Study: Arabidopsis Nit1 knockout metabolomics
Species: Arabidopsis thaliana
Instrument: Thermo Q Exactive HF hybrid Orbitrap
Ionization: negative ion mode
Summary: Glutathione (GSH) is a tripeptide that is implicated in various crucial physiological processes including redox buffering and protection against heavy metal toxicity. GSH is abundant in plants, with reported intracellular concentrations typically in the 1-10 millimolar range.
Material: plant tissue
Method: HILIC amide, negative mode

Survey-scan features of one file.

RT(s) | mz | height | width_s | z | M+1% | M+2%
307 | 331.0938 | 4.4e5 | 4 | 1 | 9 | -
307 | 136.8621 | 4.0e5 | 7 | - | - | -
307 | 381.1152 | 2.6e5 | 5 | 1 | 14 | -
307 | 64.1289 | 2.2e5 | 2 | - | - | -
307 | 261.0253 | 2.6e6 | 6 | 1 | 12 | 2
307 | 71.0125 | 1.8e6 | 10 | - | - | -
307 | 75.0075 | 1.6e6 | 2 | - | - | -
307 | 117.0182 | 7.2e5 | 14 | - | - | -
307 | 379.1248 | 4.0e5 | 5 | 1 | 9 | -
307 | 516.1515 | 3.9e5 | 3 | 1 | 29 | -
307 | 406.1359 | 3.1e5 | 3 | 1 | 10 | -
308 | 297.1193 | 1.5e6 | 4 | 1 | 11 | -
308 | 88.0108 | 5.1e5 | 7 | - | - | -
308 | 576.1126 | 2.4e5 | 3 | - | - | -
308 | 85.0282 | 1.4e6 | 9 | - | - | -
308 | 96.9589 | 8.7e5 | 2 | - | - | -
308 | 319.0308 | 6.6e5 | 5 | 1 | 13 | -
309 | 91.0024 | 2.1e6 | 13 | - | - | -
309 | 542.0509 | 3.5e5 | 2 | 1 | 21 | 21
310 | 91.0025 | 1.8e6 | 3 | - | - | -
310 | 141.8670 | 2.4e5 | 11 | - | - | -
310 | 187.8604 | 2.0e6 | 12 | - | - | -
310 | 214.8796 | 1.8e6 | 13 | - | - | -
310 | 189.8574 | 1.2e6 | 12 | - | - | -
310 | 241.8988 | 7.0e5 | 7 | - | - | -
310 | 216.8766 | 5.6e5 | 8 | - | - | -
310 | 243.8992 | 2.5e5 | 7 | - | - | -
310 | 191.8545 | 2.2e5 | 10 | - | - | -
311 | 103.0025 | 2.4e6 | 8 | - | - | -
311 | 195.8103 | 1.4e6 | 4 | - | - | -
311 | 351.8615 | 1.0e6 | 5 | 1 | 7 | 82
311 | 355.8554 | 3.0e5 | 3 | - | - | -
311 | 421.1655 | 2.7e5 | 4 | - | - | -
311 | 168.8862 | 2.4e5 | 8 | - | - | -
311 | 197.8074 | 1.8e6 | 4 | - | - | -
311 | 162.8382 | 8.7e5 | 12 | - | - | -
311 | 160.8411 | 8.6e5 | 12 | - | - | -
311 | 315.8847 | 8.0e5 | 6 | 1 | 4 | 62
311 | 199.8045 | 7.9e5 | 5 | - | - | -
311 | 239.0771 | 2.7e5 | 4 | - | - | -
311 | 164.8353 | 2.5e5 | 14 | - | - | -
312 | 371.0985 | 4.2e5 | 5 | 1 | 24 | -
312 | 301.0203 | 2.1e6 | 4 | 1 | 11 | 3
314 | 341.0848 | 2.1e6 | 4 | 1 | 12 | 8
314 | 487.1250 | 1.6e6 | 4 | 1 | 25 | -
314 | 189.0035 | 1.3e6 | 4 | - | - | -
314 | 311.1350 | 3.9e5 | 6 | - | - | -
314 | 381.0313 | 2.7e5 | 4 | - | - | -
314 | 100.9324 | 5.0e5 | 2 | - | - | -
315 | 322.0933 | 6.3e5 | 6 | 1 | 16 | -
315 | 297.1192 | 3.1e6 | 4 | 1 | 13 | 3
315 | 494.0799 | 6.3e5 | 2 | - | - | -
315 | 395.1925 | 2.7e5 | 5 | - | - | -
315 | 96.9589 | 3.5e6 | 2 | - | - | -
315 | 557.0217 | 2.0e6 | 3 | 1 | 22 | 14
315 | 486.1409 | 1.5e6 | 3 | 1 | 28 | 5
315 | 299.9855 | 1.2e6 | 3 | 1 | 9 | 9
315 | 119.2659 | 8.7e5 | 3 | - | - | -
315 | 119.2687 | 4.5e5 | 3 | - | - | -
315 | 320.9593 | 3.3e5 | 3 | - | - | -
315 | 315.0118 | 3.2e5 | 3 | - | - | -
315 | 241.0022 | 3.0e5 | 3 | - | - | -
315 | 446.0461 | 2.6e5 | 3 | - | - | -
315 | 95.9510 | 2.3e5 | 3 | - | - | -
317 | 96.9589 | 2.0e6 | 3 | - | - | -
317 | 100.9324 | 6.6e5 | 7 | - | - | -
317 | 87.0075 | 1.8e6 | 7 | - | - | -
317 | 100.0028 | 7.6e5 | 9 | - | - | -
318 | 475.1461 | 3.8e5 | 6 | 1 | 30 | -
318 | 505.2578 | 1.3e6 | 3 | 1 | 20 | -
318 | 101.0232 | 5.9e5 | 3 | - | - | -
318 | 258.0113 | 3.2e5 | 3 | - | - | -
319 | 103.0025 | 1.4e6 | 2 | - | - | -
319 | 145.0132 | 8.8e5 | 5 | - | - | -
320 | 554.3470 | 1.3e6 | 3 | 1 | 33 | -
320 | 327.1088 | 1.1e6 | 4 | 1 | 17 | -
320 | 71.0125 | 1.1e6 | 25 | - | - | -
320 | 116.9274 | 3.3e5 | 2 | - | - | -
320 | 243.8992 | 2.9e5 | 6 | - | - | -
320 | 494.0802 | 1.9e6 | 3 | 1 | 22 | 7
320 | 223.0457 | 6.6e5 | 5 | 1 | 9 | -
320 | 177.0397 | 3.0e5 | 5 | - | - | -
321 | 103.0025 | 1.2e6 | 2 | - | - | -
321 | 101.0232 | 5.5e5 | 6 | - | - | -
321 | 507.2735 | 2.3e5 | 2 | - | - | -
322 | 146.9650 | 5.6e5 | 4 | - | - | -
322 | 606.1234 | 5.0e5 | 2 | 1 | 31 | -
322 | 72.9918 | 4.8e5 | 3 | - | - | -
322 | 483.2732 | 2.6e5 | 3 | 1 | 21 | -
323 | 132.8668 | 7.2e5 | 7 | - | - | -
323 | 505.2579 | 1.4e6 | 2 | 1 | 24 | -
323 | 103.0025 | 1.2e6 | 2 | - | - | -
323 | 133.0130 | 1.2e6 | 2 | - | - | -
323 | 116.9274 | 3.5e5 | 9 | - | - | -
323 | 555.3506 | 3.3e5 | 2 | - | - | -
323 | 400.0744 | 2.3e5 | 3 | - | - | -
323 | 209.0663 | 2.2e5 | 36 | - | - | -
324 | 100.0028 | 6.0e5 | 6 | - | - | -
324 | 325.1143 | 4.3e5 | 4 | 1 | 12 | -
324 | 273.0255 | 3.7e5 | 7 | 1 | 11 | -
324 | 85.0282 | 7.7e5 | 2 | - | - | -
324 | 492.1041 | 2.4e5 | 2 | 1 | 23 | -
325 | 103.0025 | 9.8e5 | 6 | - | - | -
325 | 91.0024 | 1.9e6 | 9 | - | - | -
325 | 85.0282 | 5.9e5 | 5 | - | - | -
325 | 100.9324 | 5.1e5 | 4 | - | - | -
325 | 606.1233 | 4.7e5 | 2 | 1 | 45 | -
326 | 100.0028 | 5.3e5 | 5 | - | - | -
326 | 248.0799 | 3.5e5 | 7 | 2 | 27 | -
327 | 279.0371 | 7.6e5 | 6 | - | - | -
327 | 87.0075 | 5.9e5 | 7 | - | - | -
327 | 323.0416 | 3.3e5 | 3 | - | - | -
327 | 766.1485 | 3.1e5 | 2 | 1 | 43 | -
327 | 331.5697 | 2.7e5 | 4 | - | - | -
327 | 346.8320 | 2.6e5 | 4 | - | - | -
328 | 84.7677 | 2.6e6 | 4 | - | - | -
328 | 115.0024 | 2.3e6 | 5 | 1 | 4 | -
328 | 149.0233 | 2.1e6 | 4 | 1 | 6 | -
328 | 297.1193 | 1.8e6 | 3 | 1 | 17 | -
328 | 179.0706 | 1.7e6 | 4 | 1 | 10 | -
328 | 164.0469 | 1.5e6 | 4 | - | - | -
328 | 84.7693 | 1.4e6 | 4 | - | - | -
328 | 531.0997 | 9.7e5 | 3 | 1 | 23 | -
328 | 438.9976 | 8.3e5 | 4 | 1 | 28 | -
328 | 121.0283 | 6.9e5 | 4 | - | - | -
328 | 679.1533 | 6.1e5 | 3 | 1 | 35 | -
328 | 701.1350 | 4.7e5 | 3 | 1 | 40 | -
328 | 85.0186 | 4.5e5 | 4 | - | - | -
328 | 385.1543 | 2.7e5 | 2 | - | - | -
328 | 357.1197 | 2.6e5 | 3 | - | - | -
328 | 71.0114 | 2.5e5 | 4 | - | - | -
328 | 717.1093 | 2.5e5 | 3 | 1 | 26 | -
328 | 497.1679 | 2.3e5 | 6 | - | - | -
328 | 85.0202 | 2.2e5 | 4 | - | - | -
328 | 533.1667 | 4.1e5 | 3 | - | - | -
328 | 235.0438 | 2.2e5 | 2 | - | - | -
329 | 100.9324 | 5.7e5 | 13 | - | - | -
329 | 213.0781 | 4.4e5 | 11 | - | - | -
329 | 91.0024 | 1.9e6 | 1 | - | - | -
329 | 151.0252 | 6.7e5 | 4 | - | - | -
329 | 437.0395 | 5.2e5 | 3 | - | - | -
330 | 96.9589 | 2.6e6 | 2 | - | - | -
330 | 339.1102 | 2.3e5 | 4 | - | - | -
330 | 438.0525 | 2.3e5 | 3 | - | - | -
330 | 212.0747 | 3.6e6 | 99 | - | - | -
330 | 502.0155 | 2.2e5 | 2 | - | - | -
331 | 96.9589 | 3.7e6 | 2 | - | - | -
331 | 514.0192 | 1.1e6 | 2 | - | - | -
331 | 108.5153 | 7.1e5 | 3 | - | - | -
331 | 339.1857 | 6.7e5 | 4 | 1 | 17 | -
331 | 108.5176 | 3.7e5 | 3 | - | - | -
332 | 114.0297 | 5.2e5 | 3 | - | - | -
332 | 234.0406 | 1.7e6 | 5 | 1 | 13 | -
332 | 135.0440 | 1.2e6 | 2 | 1 | 12 | -
332 | 85.0282 | 4.4e5 | 5 | - | - | -
332 | 444.1004 | 3.6e5 | 5 | - | - | -
332 | 679.1530 | 2.9e5 | 5 | - | - | -
333 | 111.0076 | 1.1e6 | 3 | - | - | -
333 | 103.0025 | 5.9e5 | 4 | - | - | -
333 | 426.0683 | 5.8e5 | 5 | 1 | 18 | -
333 | 574.1210 | 4.3e5 | 4 | 1 | 26 | -
333 | 339.1929 | 3.6e5 | 2 | - | - | -
333 | 323.0415 | 2.5e5 | 4 | - | - | -
333 | 717.1092 | 2.2e5 | 7 | 1 | 39 | -
334 | 91.0024 | 2.0e6 | 11 | - | - | -
334 | 135.0440 | 9.9e5 | 5 | - | - | -
334 | 701.1352 | 4.0e5 | 6 | 1 | 36 | -
334 | 223.0556 | 2.5e5 | 5 | - | - | -
335 | 111.0076 | 1.2e6 | 2 | - | - | -
335 | 87.0075 | 5.1e5 | 9 | - | - | -
335 | 250.0720 | 4.1e5 | 6 | - | - | -
335 | 212.0278 | 2.2e5 | 4 | - | - | -
336 | 211.0244 | 1.8e6 | 5 | - | - | -
337 | 275.1516 | 1.1e6 | 5 | 1 | 15 | -
337 | 132.8668 | 5.3e5 | 7 | - | - | -
338 | 351.1663 | 1.0e6 | 3 | 1 | 18 | -
338 | 103.0025 | 6.7e5 | 4 | - | - | -
338 | 192.0330 | 3.2e5 | 7 | - | - | -
338 | 339.1892 | 2.8e5 | 3 | 1 | 17 | -
338 | 440.0242 | 2.7e5 | 5 | - | - | -
338 | 537.1983 | 2.2e5 | 3 | 1 | 30 | -
338 | 133.0495 | 3.8e5 | 10 | - | - | -
338 | 489.1521 | 3.7e5 | 2 | 1 | 19 | -
338 | 297.1194 | 3.0e5 | 6 | 1 | 13 | -
338 | 535.1464 | 3.0e5 | 4 | 1 | 18 | -
340 | 508.0991 | 8.7e5 | 3 | 1 | 21 | 13
340 | 241.8988 | 7.0e5 | 2 | - | - | -
340 | 175.0241 | 5.7e5 | 2 | - | - | -
340 | 408.0433 | 2.6e5 | 3 | - | - | -
341 | 111.0076 | 1.3e6 | 7 | - | - | -
341 | 112.9868 | 1.0e6 | 13 | - | - | -
341 | 72.9918 | 4.3e5 | 8 | - | - | -
341 | 112.9844 | 3.5e5 | 13 | - | - | -
341 | 146.9650 | 3.5e5 | 5 | - | - | -
341 | 147.0653 | 3.1e5 | 3 | - | - | -
341 | 229.9967 | 2.9e5 | 9 | 1 | 24 | -
342 | 464.2785 | 1.5e6 | 3 | 1 | 28 | -
342 | 85.0282 | 5.2e5 | 9 | - | - | -
342 | 145.0132 | 5.1e5 | 3 | - | - | -
342 | 347.0258 | 4.3e5 | 9 | 1 | 14 | -
342 | 206.0488 | 2.9e5 | 3 | - | - | -
342 | 407.1097 | 2.6e5 | 2 | - | - | -
342 | 306.9623 | 1.2e6 | 2 | - | - | -
342 | 457.2081 | 3.5e5 | 2 | 1 | 30 | -
342 | 411.2031 | 2.6e5 | 3 | 1 | 20 | -
343 | 255.8221 | 2.3e5 | 2 | - | - | -
343 | 187.8603 | 1.5e6 | 6 | - | - | -
343 | 189.8574 | 9.4e5 | 3 | - | - | -
343 | 214.8796 | 8.4e5 | 5 | - | - | -
343 | 216.8766 | 2.7e5 | 5 | - | - | -
343 | 341.1243 | 8.2e5 | 4 | 1 | 19 | -
343 | 100.9324 | 7.8e5 | 9 | - | - | -
343 | 160.8411 | 5.9e5 | 5 | - | - | -
343 | 162.8382 | 5.7e5 | 5 | - | - | -
343 | 212.0560 | 2.4e5 | 3 | - | - | -
343 | 115.9195 | 2.3e5 | 16 | - | - | -
343 | 144.9224 | 2.1e5 | 26 | - | - | -
344 | 223.0282 | 3.8e5 | 2 | - | - | -
345 | 105.0113 | 3.8e6 | 3 | - | - | -
345 | 105.0136 | 2.0e6 | 3 | - | - | -
345 | 424.0377 | 2.0e6 | 2 | 1 | 10 | -
345 | 320.9592 | 1.1e6 | 3 | - | - | -
345 | 197.8074 | 8.4e5 | 5 | - | - | -
345 | 452.0194 | 7.7e5 | 2 | - | - | -
345 | 194.9269 | 7.4e5 | 3 | - | - | -
345 | 518.0132 | 6.7e5 | 3 | 1 | 21 | 10
345 | 241.0022 | 6.6e5 | 3 | - | - | -
345 | 95.9513 | 6.3e5 | 3 | - | - | -
345 | 134.8936 | 6.3e5 | 4 | - | - | -
345 | 195.8103 | 6.2e5 | 5 | - | - | -
345 | 105.5103 | 5.5e5 | 3 | - | - | -
345 | 105.2620 | 5.4e5 | 3 | - | - | -
345 | 74.9886 | 4.7e5 | 3 | - | - | -
345 | 409.7234 | 4.0e5 | 4 | - | - | -
345 | 98.9546 | 3.9e5 | 2 | - | - | -
345 | 430.7627 | 3.8e5 | 3 | - | - | -
345 | 95.9493 | 3.4e5 | 3 | - | - | -
345 | 74.9900 | 3.2e5 | 3 | - | - | -
345 | 105.2643 | 2.7e5 | 3 | - | - | -
345 | 195.0326 | 2.4e5 | 2 | - | - | -
345 | 531.9749 | 2.4e5 | 2 | - | - | -
345 | 488.0336 | 2.2e5 | 6 | - | - | -
345 | 317.8814 | 2.2e5 | 5 | - | - | -
345 | 257.9934 | 2.1e5 | 3 | - | - | -
345 | 178.0358 | 8.1e5 | 4 | - | - | -
345 | 199.8044 | 4.4e5 | 5 | - | - | -
345 | 207.0506 | 3.6e5 | 4 | - | - | -
345 | 422.4277 | 3.6e5 | 3 | - | - | -
345 | 417.6845 | 3.3e5 | 3 | - | - | -
345 | 105.5125 | 3.2e5 | 3 | - | - | -
345 | 315.8848 | 3.0e5 | 5 | - | - | -
345 | 501.9120 | 2.6e5 | 4 | - | - | -
345 | 579.9603 | 2.1e5 | 2 | - | - | -
347 | 100.0028 | 3.7e5 | 2 | - | - | -
348 | 309.0618 | 7.2e5 | 5 | 1 | 17 | -
348 | 145.0132 | 6.9e5 | 9 | 1 | 4 | -
348 | 349.1507 | 3.9e5 | 2 | - | - | -
348 | 135.0111 | 2.7e5 | 6 | - | - | -
348 | 831.5049 | 1.3e6 | 3 | 1 | 42 | -
348 | 833.5197 | 1.1e6 | 3 | 1 | 44 | 15
348 | 195.0291 | 1.1e6 | 6 | 1 | 11 | -
348 | 133.0495 | 6.3e5 | 3 | - | - | -
348 | 387.0792 | 4.5e5 | 3 | 1 | 14 | -
348 | 147.0653 | 4.2e5 | 9 | - | - | -
349 | 431.1197 | 5.4e5 | 3 | 1 | 25 | -
349 | 385.1144 | 4.7e5 | 3 | 1 | 20 | -
349 | 133.0495 | 8.2e5 | 5 | - | - | -
349 | 87.0075 | 4.0e5 | 6 | - | - | -
349 | 100.0028 | 3.9e5 | 2 | - | - | -
349 | 221.1180 | 3.3e5 | 3 | - | - | -
349 | 325.0779 | 2.6e5 | 9 | - | - | -
350 | 487.1251 | 2.9e6 | 3 | 1 | 26 | 5
350 | 94.9795 | 5.6e5 | 1 | - | - | -
350 | 679.1528 | 2.6e5 | 3 | 1 | 43 | -
350 | 498.1623 | 1.9e6 | 3 | 1 | 24 | 7
350 | 544.1678 | 1.7e6 | 3 | 1 | 28 | 6
350 | 561.1580 | 1.1e6 | 3 | 1 | 24 | 5
350 | 241.8988 | 7.1e5 | 4 | - | - | -
351 | 91.0024 | 1.9e6 | 9 | - | - | -
351 | 534.1391 | 2.6e5 | 3 | - | - | -
351 | 594.1511 | 2.1e5 | 3 | - | - | -
351 | 133.0131 | 1.6e6 | 8 | 1 | 5 | -
351 | 94.9796 | 1.1e6 | 2 | - | - | -
351 | 287.0081 | 8.0e5 | 3 | 1 | 9 | -
351 | 85.0282 | 5.3e5 | 4 | 1 | 4 | -
351 | 197.8074 | 3.9e5 | 4 | - | - | -
351 | 195.8103 | 2.9e5 | 5 | - | - | -
351 | 378.0832 | 2.4e5 | 3 | - | - | -
352 | 236.0046 | 3.3e6 | 11 | 1 | 7 | -
352 | 129.0182 | 2.6e6 | 9 | - | - | -
352 | 197.0661 | 2.5e6 | 5 | 1 | 7 | 2
352 | 99.0075 | 2.5e6 | 10 | 1 | 6 | -
352 | 185.0310 | 1.1e6 | 9 | 1 | 6 | -
352 | 175.0240 | 9.5e5 | 4 | - | - | -
352 | 179.0554 | 9.5e5 | 9 | - | - | -
352 | 228.0372 | 9.3e5 | 9 | - | - | -
352 | 112.9868 | 9.1e5 | 6 | 1 | 6 | -
352 | 214.8796 | 8.2e5 | 4 | - | - | -
352 | 132.8667 | 6.9e5 | 5 | - | - | -
352 | 535.1462 | 5.8e5 | 4 | 1 | 31 | -
352 | 100.0028 | 4.8e5 | 6 | - | - | -
352 | 347.0258 | 4.4e5 | 9 | 1 | 14 | -
352 | 72.9918 | 4.3e5 | 6 | - | - | -
352 | 112.9844 | 3.8e5 | 6 | 1 | 15 | -
352 | 187.0372 | 3.7e5 | 5 | - | - | -
352 | 292.0312 | 2.9e5 | 9 | - | - | -
352 | 214.0564 | 2.8e5 | 4 | - | - | -
352 | 113.0232 | 2.8e5 | 11 | - | - | -
352 | 63.5035 | 2.7e5 | 11 | - | - | -
352 | 225.0611 | 2.6e5 | 8 | - | - | -
352 | 142.0248 | 2.5e5 | 9 | - | - | -
352 | 216.8766 | 2.3e5 | 4 | - | - | -
352 | 111.0076 | 1.3e6 | 10 | - | - | -
352 | 187.8603 | 6.1e5 | 5 | - | - | -
352 | 146.9650 | 5.3e5 | 4 | - | - | -
352 | 189.8575 | 4.2e5 | 4 | - | - | -
352 | 237.0250 | 3.9e5 | 10 | - | - | -
353 | 89.0231 | 7.1e5 | 8 | - | - | -
353 | 374.0587 | 2.0e6 | 3 | 1 | 12 | 7
353 | 134.8639 | 4.8e5 | 9 | - | - | -
353 | 242.0517 | 4.2e5 | 8 | - | - | -
353 | 208.9854 | 3.7e5 | 8 | - | - | -
353 | 229.9967 | 2.8e5 | 9 | - | - | -
354 | 101.0232 | 5.9e5 | 3 | - | - | -
354 | 85.0282 | 5.4e5 | 4 | - | - | -
354 | 87.0075 | 3.9e5 | 5 | - | - | -
354 | 215.0324 | 3.7e5 | 5 | - | - | -
354 | 174.0117 | 2.5e5 | 11 | 1 | 22 | -
354 | 434.0257 | 2.4e5 | 2 | - | - | -
354 | 136.8620 | 2.2e5 | 8 | - | - | -
354 | 406.0308 | 1.0e6 | 2 | 1 | 12 | 13
354 | 656.1482 | 6.4e5 | 2 | 1 | 32 | -
354 | 365.1243 | 4.2e5 | 5 | - | - | -
354 | 424.0507 | 3.0e5 | 4 | 1 | 20 | -
355 | 339.1082 | 3.4e6 | 4 | 1 | 18 | 3
355 | 191.0191 | 2.4e6 | 12 | - | - | -
355 | 147.0289 | 3.4e5 | 12 | - | - | -
355 | 533.1669 | 5.9e5 | 3 | 1 | 27 | -
356 | 91.0024 | 2.0e6 | 12 | - | - | -
357 | 533.1050 | 5.6e5 | 14 | - | - | -
357 | 701.1349 | 5.5e5 | 2 | 1 | 31 | -
357 | 96.9588 | 3.8e5 | 2 | - | - | -
357 | 717.1086 | 3.2e5 | 4 | - | - | -
357 | 513.0892 | 2.7e5 | 5 | - | - | -
357 | 340.7937 | 4.5e5 | 3 | - | - | -
357 | 371.1354 | 3.7e5 | 4 | - | - | -
357 | 75.4631 | 3.7e5 | 5 | - | - | -
357 | 337.1504 | 3.5e5 | 3 | - | - | -
358 | 346.8316 | 2.5e5 | 6 | - | - | -
358 | 226.0684 | 2.4e5 | 3 | - | - | -
358 | 383.0624 | 2.6e5 | 4 | - | - | -
358 | 304.2448 | 2.3e5 | 2 | - | - | -
359 | 115.0023 | 3.1e6 | 7 | - | - | -
359 | 121.0283 | 2.2e6 | 4 | 1 | 6 | -
359 | 337.3634 | 4.7e5 | 4 | - | - | -
359 | 135.0441 | 4.1e5 | 3 | - | - | -
359 | 85.0201 | 3.7e5 | 7 | - | - | -
359 | 340.1904 | 3.3e5 | 7 | - | - | -
359 | 348.0722 | 2.8e5 | 3 | - | - | -
359 | 68.0062 | 2.7e5 | 5 | - | - | -
359 | 223.9785 | 2.7e5 | 3 | - | - | -
359 | 71.0125 | 3.0e6 | 7 | - | - | -
359 | 208.0372 | 2.5e6 | 6 | 1 | 8 | -
359 | 164.0469 | 2.5e6 | 6 | 1 | 13 | -
359 | 98.9546 | 1.8e6 | 3 | - | - | -
359 | 259.0130 | 1.3e6 | 3 | - | - | -
359 | 193.0135 | 8.4e5 | 7 | - | - | -
359 | 817.1458 | 7.6e5 | 2 | - | - | -
359 | 119.2659 | 7.2e5 | 2 | - | - | -
359 | 320.9591 | 7.1e5 | 4 | - | - | -
359 | 85.0186 | 6.8e5 | 7 | - | - | -
359 | 163.0390 | 6.6e5 | 5 | - | - | -
359 | 71.0114 | 5.9e5 | 5 | - | - | -
359 | 179.0706 | 5.4e5 | 4 | - | - | -
359 | 346.8263 | 3.9e5 | 5 | - | - | -
359 | 147.0442 | 3.5e5 | 2 | - | - | -
359 | 331.5751 | 3.4e5 | 4 | - | - | -
359 | 355.0672 | 3.3e5 | 4 | - | - | -
359 | 119.0490 | 3.0e5 | 4 | - | - | -
360 | 321.0618 | 1.9e6 | 7 | 1 | 19 | -
360 | 438.9977 | 1.5e6 | 7 | 1 | 27 | -
360 | 75.4618 | 1.1e6 | 5 | - | - | -
360 | 224.8658 | 7.7e5 | 2 | - | - | -
360 | 98.9631 | 4.3e5 | 2 | - | - | -
360 | 519.0992 | 3.4e5 | 6 | - | - | -
360 | 331.5697 | 3.0e5 | 7 | - | - | -
360 | 379.9425 | 1.1e6 | 3 | - | - | -
360 | 285.0011 | 1.0e6 | 3 | - | - | -
360 | 176.9161 | 9.7e5 | 4 | - | - | -
360 | 75.5733 | 3.4e5 | 5 | - | - | -
360 | 97.9582 | 3.4e5 | 2 | - | - | -
360 | 169.7880 | 3.4e5 | 5 | - | - | -
361 | 527.0107 | 2.3e6 | 3 | 1 | 21 | 19
361 | 111.7632 | 1.8e6 | 4 | - | - | -
361 | 111.7657 | 9.0e5 | 4 | - | - | -
361 | 787.1348 | 9.0e5 | 3 | 1 | 39 | -
361 | 545.0222 | 7.5e5 | 3 | - | - | -
361 | 196.9227 | 6.7e5 | 4 | - | - | -
361 | 895.1159 | 5.5e5 | 3 | - | - | -
361 | 112.0142 | 3.0e5 | 3 | - | - | -
